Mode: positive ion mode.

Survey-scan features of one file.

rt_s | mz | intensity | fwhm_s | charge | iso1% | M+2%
476 | 142.988 | 6.2e3 | 24 | - | - | -
476 | 328.319 | 4.4e3 | 4 | - | - | -
477 | 428.334 | 9.0e3 | 12 | 1 | 26 | -
477 | 562.385 | 5.1e3 | 3 | 1 | 34 | -
477 | 472.360 | 7.5e3 | 8 | - | - | -
478 | 604.430 | 5.7e3 | 4 | - | - | -
478 | 835.663 | 4.4e3 | 4 | - | - | -
478 | 626.396 | 6.0e3 | 23 | - | - | -
478 | 473.300 | 2.6e4 | 4 | 1 | 23 | -
478 | 322.346 | 2.2e4 | 4 | 1 | 25 | -
478 | 867.540 | 7.4e3 | 33 | 1 | 45 | -
478 | 667.559 | 6.8e3 | 3 | 1 | 46 | -
478 | 550.281 | 5.8e3 | 3 | 1 | 31 | 44
478 | 638.254 | 5.5e3 | 3 | - | - | -
478 | 606.309 | 4.6e3 | 4 | - | - | -
479 | 494.763 | 3.6e4 | 3 | - | - | -
479 | 516.572 | 2.7e4 | 3 | - | - | -
479 | 494.872 | 1.5e4 | 1 | - | - | -
479 | 554.299 | 6.3e3 | 5 | 1 | 33 | -
479 | 495.883 | 6.3e3 | 2 | - | - | -
479 | 638.247 | 5.8e3 | 4 | - | - | -
479 | 476.346 | 5.4e3 | 3 | - | - | -
479 | 536.403 | 2.7e4 | 3 | - | - | -
479 | 558.385 | 1.1e4 | 3 | 1 | 51 | -
479 | 340.354 | 7.0e3 | 5 | - | - | -
479 | 229.143 | 8.8e3 | 2 | - | - | -
479 | 774.622 | 4.9e3 | 2 | - | - | -
479 | 833.587 | 5.3e3 | 7 | - | - | -
480 | 730.538 | 2.3e4 | 34 | 1 | 34 | -
480 | 488.358 | 3.4e4 | 69 | - | - | -
480 | 704.522 | 9.8e3 | 37 | - | - | -
480 | 762.601 | 8.9e3 | 16 | - | - | -
480 | 125.986 | 3.0e4 | 1 | - | - | -
480 | 312.327 | 1.3e4 | 2 | - | - | -
480 | 280.096 | 7.0e3 | 43 | - | - | -
480 | 366.370 | 5.2e3 | 2 | - | - | -
481 | 377.242 | 2.6e4 | 3 | 1 | 24 | -
481 | 389.197 | 2.2e4 | 3 | 1 | 21 | 35
481 | 387.198 | 5.9e3 | 3 | 1 | 29 | -
481 | 111.020 | 5.0e3 | 3 | - | - | -
